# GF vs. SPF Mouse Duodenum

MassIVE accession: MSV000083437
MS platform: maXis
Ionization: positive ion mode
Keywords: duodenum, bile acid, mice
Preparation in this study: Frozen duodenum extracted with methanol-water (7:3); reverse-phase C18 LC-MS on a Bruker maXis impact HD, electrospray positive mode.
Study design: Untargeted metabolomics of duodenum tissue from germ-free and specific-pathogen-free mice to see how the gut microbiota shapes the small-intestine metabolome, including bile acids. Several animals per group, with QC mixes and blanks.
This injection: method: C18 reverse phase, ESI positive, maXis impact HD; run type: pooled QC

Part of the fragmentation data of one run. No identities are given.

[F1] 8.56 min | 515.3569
Mass	I(rel)
87.047	1392
116.076	665
143.017	1149
176.068	1432
236.992	1210
244.847	605
263.159	1250
266.173	1613
296.935	726
313.904	948
329.187	524
337.104	2238
355.090	867
359.656	1472
365.112	1169
395.289	927
404.331	1028
436.670	887
440.684	565
457.355	685
508.356	625
515.356	10000

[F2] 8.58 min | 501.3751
Mass	I(rel)
142.949	740
177.170	1180
231.066	780
239.915	720
298.853	1020
302.327	1180
307.258	1300
343.171	600
357.150	580
357.228	620
400.241	680
411.284	660
417.334	740
446.226	1000
457.282	820
457.289	1379
492.142	480
499.290	900
499.326	500
499.366	720
499.419	1020
501.375	10000

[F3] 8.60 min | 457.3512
Mass	I(rel)
97.105	938
124.998	1465
143.984	1213
164.927	892
180.795	732
186.910	1099
225.139	801
226.065	1693
241.994	1487
291.053	847
291.114	847
307.025	549
330.274	938
337.013	1144
337.101	755
343.220	1213
410.338	801
411.216	801
438.401	824
457.353	10000

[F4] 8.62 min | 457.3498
Mass	I(rel)
96.093	855
117.057	580
134.019	855
135.079	870
140.080	809
145.077	1344
158.011	962
184.078	931
194.007	748
216.070	1099
261.068	672
285.118	962
294.727	641
327.067	657
372.155	809
373.144	825
389.223	580
393.221	779
412.778	870
454.326	794
455.470	519
457.351	10000

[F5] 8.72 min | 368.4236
Mass	I(rel)
84.887	851
86.094	1298
123.118	1213
141.049	1553
147.123	1170
184.173	958
218.267	1191
229.943	1085
245.227	1234
268.276	1277
286.876	702
315.155	958
315.265	766
324.327	10000
325.330	2064
329.249	1107
339.056	681
349.311	894
366.344	681
366.401	1447
366.435	1064
368.429	6445

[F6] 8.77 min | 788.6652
Mass	I(rel)
111.131	1268
124.996	1578
162.815	1578
179.965	1531
184.072	10000
185.077	3445
216.924	1411
224.023	1244
227.131	1388
283.121	1650
300.802	1364
330.885	1364
396.366	1196
396.421	1172
503.310	1196
603.539	1196
605.546	1578
606.558	2703
646.616	1722
647.596	1196
661.705	1411
768.520	1244

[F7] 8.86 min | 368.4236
Mass	I(rel)
81.043	1088
106.083	1466
109.099	1348
122.110	1017
151.146	1088
183.183	1252
184.891	1229
198.126	1489
200.118	1348
213.109	993
222.033	1277
247.077	1324
248.792	1088
269.273	875
288.069	1182
305.985	615
324.330	3403
325.335	1182
326.337	1182
349.314	402
368.426	10000

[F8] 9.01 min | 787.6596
Mass	I(rel)
87.047	1113
97.107	1149
184.074	10000
184.105	916
326.919	952
336.319	1095
354.288	1095
357.326	1041
362.761	1095
368.323	1149
392.285	934
393.331	1311
394.340	1005
395.349	3088
396.348	1490
419.255	1059
447.335	969
567.096	1005
603.609	1024
606.544	1580
733.541	952
787.661	1400

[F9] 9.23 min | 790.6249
Mass	I(rel)
87.054	1774
97.105	1210
121.008	1432
146.026	1472
149.126	1271
183.165	1069
184.073	10000
221.033	1371
278.026	1290
284.825	1250
309.272	1331
426.318	1028
549.190	1210
604.513	1089
605.556	4839
606.560	1089
607.545	1351
608.556	1089
624.609	1049
645.674	1553
727.926	1069
790.626	2542

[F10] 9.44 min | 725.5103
Mass	I(rel)
115.080	1940
117.046	1409
117.093	1432
117.107	1917
146.170	1247
148.998	1247
175.132	1385
191.034	1316
200.124	1593
294.205	1548
313.200	1478
326.298	1271
361.272	1432
387.057	1362
429.280	1432
440.768	1247
502.774	1339
632.759	1247
685.435	10000
686.433	5171
701.269	1271
723.488	1501

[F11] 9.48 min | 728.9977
Mass	I(rel)
117.091	1088
175.129	1864
184.076	1236
186.127	1218
215.143	1512
272.174	1144
275.183	1144
284.819	1033
340.300	1052
421.233	1033
450.318	1033
604.532	1070
667.670	1088
683.459	1052
685.436	10000
686.441	4814
687.452	1088
724.590	1052
725.510	1162
727.410	1088
727.493	1273
729.002	2712

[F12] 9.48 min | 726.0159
Mass	I(rel)
117.093	1508
137.101	1232
175.135	1030
186.127	1232
215.133	1030
215.172	1011
219.991	1158
233.174	1250
244.168	2133
259.166	1048
265.179	1085
359.253	1048
390.282	1048
392.319	1085
504.684	1048
586.470	1048
587.525	1158
685.437	10000
686.439	5039
686.548	1213
687.456	1416
723.482	1213

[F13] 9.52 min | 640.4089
Mass	I(rel)
87.045	6868
88.053	1732
101.098	1582
117.092	1762
145.084	1642
157.126	1672
159.140	1613
190.896	1613
200.120	1821
203.131	2120
219.111	1762
229.140	3495
284.815	3075
300.833	1791
319.270	2149
334.838	1613
417.224	1911
513.024	1642
562.496	1672
591.362	1821
638.422	2568
640.407	10000

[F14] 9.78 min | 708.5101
Mass	I(rel)
151.143	566
166.131	583
330.006	533
361.301	583
389.249	525
495.268	5620
495.351	766
496.271	1058
551.328	6396
552.331	1606
553.336	983
566.564	541
606.137	566
607.391	9160
607.499	599
608.393	2664
609.398	949
663.450	10000
664.453	3298
665.349	550
665.466	1149
688.456	841

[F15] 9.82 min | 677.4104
Mass	I(rel)
115.073	673
157.120	701
228.132	729
298.163	815
323.681	729
343.768	758
344.908	873
351.194	744
369.784	687
496.274	758
551.327	1488
551.387	916
606.730	787
607.387	8926
608.393	1573
608.459	1488
631.474	1073
662.896	916
663.452	10000
664.455	4121
675.448	744
677.408	3577

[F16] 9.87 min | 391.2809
Mass	I(rel)
125.003	1371
149.024	10000
150.022	1294
150.182	570
150.840	432
150.985	724
167.029	539
184.882	940
187.092	693
226.130	524
248.052	1002
250.095	524
256.094	647
264.260	647
281.167	370
389.246	632
389.289	478

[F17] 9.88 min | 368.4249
Mass	I(rel)
80.948	630
107.082	826
121.100	1008
133.086	504
138.136	784
149.148	560
178.025	406
183.184	854
184.164	602
184.892	658
230.132	672
263.107	911
277.284	504
310.896	812
324.322	2367
324.683	462
325.324	1765
326.322	532
350.319	1246
368.422	10000

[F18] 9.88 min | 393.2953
Mass	I(rel)
107.084	1520
111.085	1021
147.935	839
149.023	10000
150.025	2812
150.192	544
150.962	1293
184.070	1088
205.094	975
264.263	1565
281.164	998
321.297	862
343.967	1134
376.241	1088
393.296	998

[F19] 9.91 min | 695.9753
Mass	I(rel)
87.044	6665
145.091	3611
190.899	7500
200.128	10000
200.858	4028
201.961	4375
203.127	6665
229.140	9165
233.174	4028
234.179	6318
258.164	7363
261.169	4097
264.189	3611
267.176	6113
287.189	3682
429.279	3958
533.323	5137
589.395	3682
615.428	4653
664.447	3958
693.457	4583
694.466	4236

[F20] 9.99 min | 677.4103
Mass	I(rel)
117.090	1377
184.068	1805
245.059	1400
283.114	1332
283.238	1241
284.819	1310
339.060	1174
411.309	1174
417.232	1174
495.266	4988
495.320	1670
551.327	10000
552.331	2212
553.331	1219
607.390	9976
607.534	1219
608.394	1805
631.430	1919
663.452	6118
663.514	1174
664.458	3950
677.409	5146

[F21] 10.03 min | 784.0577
Mass	I(rel)
82.081	1940
117.087	3098
161.089	2317
175.133	4106
184.076	3149
186.122	10000
190.900	1788
215.145	1864
246.102	1537
291.215	1587
302.708	1613
331.221	1738
371.249	1637
390.279	1788
394.351	2343
400.730	2167
402.728	2241
443.316	1613
540.430	1990
699.957	1587
780.577	2292
781.581	1814

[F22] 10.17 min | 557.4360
Mass	I(rel)
177.114	1064
184.896	1797
184.983	1017
284.812	1395
291.218	1395
294.348	1182
302.814	1111
366.987	1229
380.456	1300
384.815	1040
386.998	1395
390.345	1205
438.255	1040
443.438	1608
503.273	1088
515.313	1040
554.313	1158
554.430	1537
555.352	1040
555.399	1158
555.868	1395
557.435	10000

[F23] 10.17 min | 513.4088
Mass	I(rel)
166.131	814
175.033	1026
184.070	880
184.888	733
211.062	863
257.263	733
259.925	863
277.149	749
283.264	831
299.272	798
327.243	782
328.982	896
371.249	863
377.465	749
381.819	1010
454.800	1058
469.329	1075
469.369	928
492.341	847
504.032	896
511.462	945
513.409	10000

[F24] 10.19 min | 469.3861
Mass	I(rel)
95.084	959
115.979	1171
120.986	825
139.073	806
141.980	1075
152.103	1036
164.988	1152
176.071	1017
190.893	1036
255.118	979
305.285	442
317.003	845
329.133	480
353.223	729
365.047	845
427.238	634
427.271	941
437.223	864
467.318	864
469.384	10000

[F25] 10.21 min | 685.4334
Mass	I(rel)
87.044	959
90.981	757
99.081	757
115.964	746
131.073	663
190.899	1870
291.211	757
317.170	687
321.935	698
333.137	769
342.020	674
353.855	674
380.250	663
414.722	698
427.316	769
452.289	876
456.378	757
523.404	687
611.390	757
679.032	651
679.778	674
685.435	10000

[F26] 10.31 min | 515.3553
Mass	I(rel)
80.948	1311
169.127	1054
230.842	1030
256.262	1335
283.266	1522
284.021	1124
284.913	1077
285.803	1593
297.977	1499
298.217	1100
302.818	1311
318.790	1920
336.815	1476
354.816	2014
402.770	1054
441.247	1428
447.247	1241
459.387	1428
469.339	1335
472.338	1100
513.417	2903
515.354	10000

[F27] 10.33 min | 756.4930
Mass	I(rel)
87.044	2546
132.106	1903
184.078	2118
200.122	8555
203.127	4961
204.023	1849
229.141	2761
230.145	1823
247.833	2172
258.159	3379
287.187	3218
316.197	1930
339.283	3699
367.321	7397
370.339	2654
392.289	2386
551.513	1876
591.383	2600
617.579	3137
618.587	1849
754.014	2145
756.493	10000

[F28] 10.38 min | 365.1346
Mass	I(rel)
174.820	9841
180.116	7259
183.181	7259
191.176	8063
200.101	4678
276.986	8228
280.901	9675
307.196	10000
324.315	8872
349.311	4356

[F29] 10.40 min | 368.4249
Mass	I(rel)
93.073	663
103.123	511
107.084	576
110.104	696
116.874	598
177.183	641
182.891	609
183.182	609
184.890	685
208.129	739
210.892	870
269.166	663
312.279	685
324.327	1771
325.247	435
325.339	554
326.327	641
368.426	10000

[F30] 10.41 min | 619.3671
Mass	I(rel)
107.969	1337
136.070	1337
209.088	1719
224.020	1289
241.000	1289
247.978	1312
284.806	2101
339.144	1289
390.982	1169
408.922	1527
452.480	1814
503.377	1409
551.403	1193
558.233	1193
573.361	2148
584.465	1432
585.388	1360
612.547	1837
617.427	1289
617.502	1575
617.556	2196
619.368	10000

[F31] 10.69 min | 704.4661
Mass	I(rel)
101.098	2751
115.078	1365
132.101	1365
157.121	2998
158.130	1655
177.118	3110
199.081	1387
200.126	1655
203.126	1454
206.140	2551
215.166	2058
226.948	1924
255.156	2013
259.163	1499
260.826	1566
264.186	1857
273.694	1387
421.236	1946
643.454	1521
685.065	1611
702.468	2527
704.465	10000

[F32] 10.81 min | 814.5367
Mass	I(rel)
87.048	2145
115.078	1757
134.832	2119
145.084	1421
150.010	1447
158.965	1731
175.132	1628
176.071	1731
200.130	1550
258.154	1628
281.195	1602
288.866	1705
310.864	2222
345.227	1783
345.733	1576
387.218	1783
411.128	1447
485.696	1499
487.331	1550
605.841	1602
812.560	1990
814.535	10000

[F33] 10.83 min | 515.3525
Mass	I(rel)
109.104	1682
180.880	1394
216.930	1154
242.847	1154
246.977	1154
271.126	1515
273.787	1226
283.268	1202
301.826	1178
328.986	1394
354.997	1274
371.242	1394
386.260	1250
426.792	1202
431.139	1635
436.970	1202
444.826	1490
456.345	1322
457.679	1466
489.793	1538
513.409	4158
515.355	10000

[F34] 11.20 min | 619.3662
Mass	I(rel)
139.828	1422
158.962	1282
200.137	1259
221.021	1072
226.954	1072
260.955	1353
299.114	1025
327.861	1049
333.257	1166
377.252	1584
391.284	1166
415.131	1049
427.843	1282
444.305	1212
449.318	1328
482.296	1025
560.000	1166
571.745	1235
573.358	1305
594.405	1328
616.513	1748
619.370	10000

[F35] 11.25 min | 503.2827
Mass	I(rel)
97.005	1178
140.113	1267
162.062	1422
168.102	1222
196.872	1200
242.975	1067
250.937	1311
295.149	1600
298.032	1178
333.003	1044
354.228	1289
359.113	1245
399.240	1089
403.316	1245
415.231	1067
416.246	1245
445.227	1289
457.274	1711
458.279	1222
459.312	1222
501.369	2756
503.280	10000

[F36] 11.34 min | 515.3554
Mass	I(rel)
82.946	1039
118.968	1216
131.071	1392
133.088	1274
134.023	1392
148.989	1216
158.962	1941
184.068	1294
236.907	1196
242.850	1137
264.933	1177
284.843	1353
286.880	1294
308.763	1412
318.791	1118
319.128	1098
340.159	1432
346.998	1196
389.996	1078
397.312	1098
489.800	1412
515.352	10000

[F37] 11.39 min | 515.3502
Mass	I(rel)
135.002	787
165.092	857
170.959	1084
176.062	1346
184.887	1224
186.904	787
191.019	787
203.069	892
242.851	787
250.940	752
256.257	1224
257.039	839
269.869	892
284.355	769
310.832	1102
311.267	961
338.261	892
381.789	1206
435.312	927
512.500	1031
513.417	1661
515.352	10000

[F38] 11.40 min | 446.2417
Mass	I(rel)
107.082	2511
107.964	2018
170.105	3452
173.037	2107
184.894	2869
199.071	2646
214.171	2601
221.112	2466
226.950	3003
239.151	2780
299.034	2421
306.704	2018
327.752	2869
342.195	2198
396.668	2601
399.240	5113
401.238	2958
402.326	2152
443.328	3991
444.258	2243
444.342	5828
446.237	10000

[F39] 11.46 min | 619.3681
Mass	I(rel)
70.062	1554
133.089	1504
140.910	1354
147.035	1428
158.963	1404
168.106	1680
170.971	1404
184.894	1278
216.925	1428
223.099	1454
355.252	1304
376.976	1454
379.109	1354
415.302	2006
472.370	2130
541.015	1328
561.975	1428
583.462	1304
591.281	1304
615.568	1804
617.402	1278
619.364	10000

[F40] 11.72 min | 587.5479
Mass	I(rel)
90.980	1104
200.948	1125
222.970	1039
226.948	3140
243.298	1493
260.987	1212
265.020	1147
284.823	1537
314.062	1321
315.180	1082
326.772	1104
338.854	1061
354.266	1688
365.131	1147
369.314	1493
394.045	1147
399.187	1104
410.990	1428
465.022	1082
519.836	1125
583.368	1450
587.547	10000

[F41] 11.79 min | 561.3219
Mass	I(rel)
90.979	1490
175.035	1628
185.894	1307
226.947	1216
228.002	1193
287.977	1605
295.972	1238
298.021	1331
304.986	1193
329.056	1147
330.836	1307
381.013	1101
396.304	1399
469.351	1238
486.854	1261
497.008	1467
515.315	3074
516.321	1193
558.188	1490
559.380	10000
559.513	8716
561.321	5825

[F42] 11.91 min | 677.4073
Mass	I(rel)
156.110	1428
174.944	1077
175.036	1171
200.875	1476
216.918	1359
244.170	1663
270.975	1405
279.188	1171
319.227	1451
353.907	1241
366.957	1194
382.860	1265
403.964	1382
475.229	1077
550.254	1288
551.084	1218
561.351	1171
607.029	1194
635.001	1382
663.285	1311
663.434	1077
677.410	10000

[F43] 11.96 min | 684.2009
Mass	I(rel)
147.067	2196
216.919	2101
221.092	2291
223.083	3149
225.045	2529
226.951	2578
227.040	2386
239.096	10000
282.061	2267
285.008	2744
286.011	2219
299.063	2482
342.009	3054
355.074	4727
356.065	3008
359.029	7446
360.026	3628
361.025	3342
429.085	6255
430.086	4512
431.084	2864
682.574	2386

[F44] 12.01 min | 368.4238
Mass	I(rel)
82.948	1050
90.977	700
95.083	837
141.961	700
147.857	750
155.089	562
174.048	475
175.170	525
178.214	600
183.185	587
184.170	662
184.896	662
198.997	887
212.244	600
213.120	1000
230.196	675
233.146	662
267.267	737
309.006	587
324.324	4026
325.330	1213
368.426	10000

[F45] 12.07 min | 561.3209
Mass	I(rel)
90.981	1443
91.976	1154
135.000	1089
140.912	1089
158.964	1538
162.054	1779
176.065	961
188.028	930
206.900	1106
217.111	914
226.944	1025
286.983	1025
312.307	1106
331.123	978
332.086	930
436.844	1042
515.312	1266
515.320	978
559.379	3125
559.434	1074
559.511	10000
561.324	5815

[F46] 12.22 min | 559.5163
Mass	I(rel)
140.996	1279
158.969	1647
200.959	1395
201.980	1047
216.932	1008
217.940	1570
218.910	988
226.950	1395
233.173	1085
242.900	1105
258.903	1221
282.825	950
283.016	969
284.829	1047
336.975	1143
367.158	1047
447.254	1027
457.282	1124
500.479	969
536.380	988
543.039	1047
559.514	10000

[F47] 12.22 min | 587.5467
Mass	I(rel)
90.981	1187
147.010	899
149.010	1241
158.977	935
181.948	1025
184.882	899
185.894	1456
216.920	1996
218.924	935
226.949	3093
233.880	881
244.841	953
259.960	989
273.191	1025
284.909	1241
376.996	989
392.873	899
418.994	935
584.443	863
585.447	1223
585.532	1151
587.544	10000

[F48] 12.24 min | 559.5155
Mass	I(rel)
73.939	1163
153.056	978
158.960	1619
175.033	978
218.919	1198
226.953	2024
228.919	928
230.033	1079
238.912	1500
250.891	978
284.809	961
355.146	894
357.236	1113
360.331	944
420.315	928
426.142	843
513.343	1316
515.324	911
536.358	1028
555.774	928
557.432	1163
559.515	10000

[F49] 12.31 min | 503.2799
Mass	I(rel)
96.920	1042
121.064	1643
163.000	1343
168.078	1204
171.016	1019
183.070	1157
213.006	1296
245.167	1227
252.879	1088
254.825	1482
255.053	1019
298.965	1088
301.210	1157
367.195	1111
411.266	1065
457.273	1759
459.285	1042
460.453	1227
500.368	1111
501.351	1436
501.384	2384
503.281	10000

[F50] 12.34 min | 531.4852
Mass	I(rel)
90.982	1584
159.968	1091
163.002	1338
181.097	1214
184.891	1173
198.994	1255
200.979	1132
226.953	2098
229.949	1235
233.082	1276
250.189	1214
251.010	1111
266.991	1440
285.138	1214
329.198	1501
336.987	1152
357.134	1111
442.075	1461
494.902	1214
529.401	1255
529.479	1831
531.486	10000

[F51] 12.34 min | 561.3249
Mass	I(rel)
139.033	937
140.045	1057
147.025	937
164.027	801
176.065	920
185.890	971
198.855	818
216.925	988
226.962	971
238.949	1022
262.921	920
295.105	869
299.135	852
300.870	1329
301.011	1090
310.308	920
311.005	869
358.161	818
388.246	903
559.382	4976
559.516	10000
561.326	6216

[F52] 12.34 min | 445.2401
Mass	I(rel)
90.974	1216
147.005	1193
176.072	1284
180.114	1193
180.907	1238
182.901	1124
184.891	1445
184.972	1078
199.070	1078
211.044	1193
233.082	1238
255.064	1124
283.154	1193
308.179	1147
342.202	1169
361.169	1216
378.052	1147
399.244	1261
400.244	1376
401.255	1216
443.334	1973
445.243	10000

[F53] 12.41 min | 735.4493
Mass	I(rel)
90.974	3125
190.973	1133
226.949	6406
240.114	1094
241.049	1348
259.967	1055
268.943	1035
270.984	1387
294.944	1445
298.983	1309
302.105	1074
344.767	1387
357.145	1250
397.901	1191
408.209	1211
432.960	1152
451.009	1094
459.913	1094
501.272	1152
531.351	1035
598.030	1055
735.448	10000

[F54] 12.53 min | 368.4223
Mass	I(rel)
95.082	782
107.970	929
123.041	782
163.000	782
164.079	636
170.967	464
175.027	562
178.200	648
183.194	721
184.881	697
197.130	526
200.857	562
284.341	575
294.322	611
322.776	623
324.325	3350
324.374	941
325.330	2360
326.333	575
350.317	623
366.734	587
368.421	10000

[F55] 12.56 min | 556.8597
Mass	I(rel)
87.049	9429
134.025	3005
135.003	3264
156.110	3264
158.963	7256
176.060	2954
183.084	3213
184.891	3782
184.983	3679
215.025	3108
216.923	10000
218.963	3005
219.054	3264
226.952	5283
228.955	3005
242.285	3057
295.074	3264
296.028	3057
299.183	3523
354.977	3057
547.301	3108
550.628	5078

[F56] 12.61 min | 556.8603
Mass	I(rel)
158.961	1718
183.211	1750
216.922	2357
220.954	2087
226.952	10000
244.018	1718
254.976	1718
284.960	1953
313.169	2054
352.900	2155
353.788	2290
371.875	1953
421.229	1750
429.012	1750
439.151	2290
491.041	1852
502.071	2087
509.411	1750
553.353	1852
553.845	2930
554.354	3501
555.349	1818

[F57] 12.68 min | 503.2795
Mass	I(rel)
90.973	970
110.035	916
132.989	1117
140.963	989
164.031	989
168.073	1263
177.069	989
182.906	1062
231.053	1007
240.965	916
249.087	1648
282.852	1007
330.887	1392
340.286	934
375.238	934
417.226	989
436.981	1025
440.307	1007
457.288	1501
501.365	934
501.456	1135
503.279	10000

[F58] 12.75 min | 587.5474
Mass	I(rel)
90.975	1256
120.002	934
163.012	1290
163.050	1223
191.930	934
208.901	1086
216.923	1290
218.922	1104
233.109	1002
252.875	866
282.281	849
284.259	1019
315.017	849
362.129	984
371.226	1155
371.364	849
382.964	1630
397.013	1290
519.242	900
527.409	900
585.526	917
587.551	10000

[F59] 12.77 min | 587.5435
Mass	I(rel)
90.979	1329
117.989	949
129.874	1076
154.964	1498
162.049	1393
184.885	1182
216.918	2554
217.078	949
218.915	1160
226.952	1603
246.994	928
257.918	1202
262.839	1055
270.970	1202
371.156	1140
405.942	1287
447.140	1013
531.377	1182
585.405	1434
585.441	1898
585.521	970
587.550	10000

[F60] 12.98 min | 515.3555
Mass	I(rel)
107.968	1033
158.966	1033
159.974	1109
160.036	975
175.033	994
184.893	3728
220.935	1128
226.950	1013
242.928	1166
256.267	1166
298.997	1033
340.056	1128
354.225	1033
363.181	1013
364.793	918
408.784	1052
427.267	1013
428.274	1166
469.320	937
479.188	956
513.409	1759
515.359	10000

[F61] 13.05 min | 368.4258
Mass	I(rel)
86.095	254
95.090	377
114.014	428
149.985	326
152.192	420
158.963	355
162.189	188
176.069	341
184.978	464
202.790	507
223.090	449
224.207	471
323.182	268
324.326	2421
325.331	1377
325.369	355
327.355	217
331.374	319
339.148	377
349.317	457
353.396	370
368.425	10000

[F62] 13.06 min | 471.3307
Mass	I(rel)
90.978	1281
107.967	1416
129.974	1101
146.919	1236
154.968	854
184.894	1146
198.991	1281
217.118	989
242.840	1304
264.966	1011
315.156	944
334.975	1259
344.817	876
371.159	1213
373.694	1281
417.001	1281
425.290	1124
428.177	1259
462.083	966
467.526	1011
469.320	899
471.332	10000

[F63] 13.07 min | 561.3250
Mass	I(rel)
96.927	1321
158.962	1868
184.067	1458
184.888	1344
226.949	1572
242.043	1481
255.045	1344
266.919	1344
309.870	1321
346.804	1572
353.929	1504
379.189	2505
389.124	1412
417.848	1799
443.358	1572
479.976	1617
502.145	1481
515.315	3804
550.416	1389
559.378	3645
559.514	10000
561.324	6426
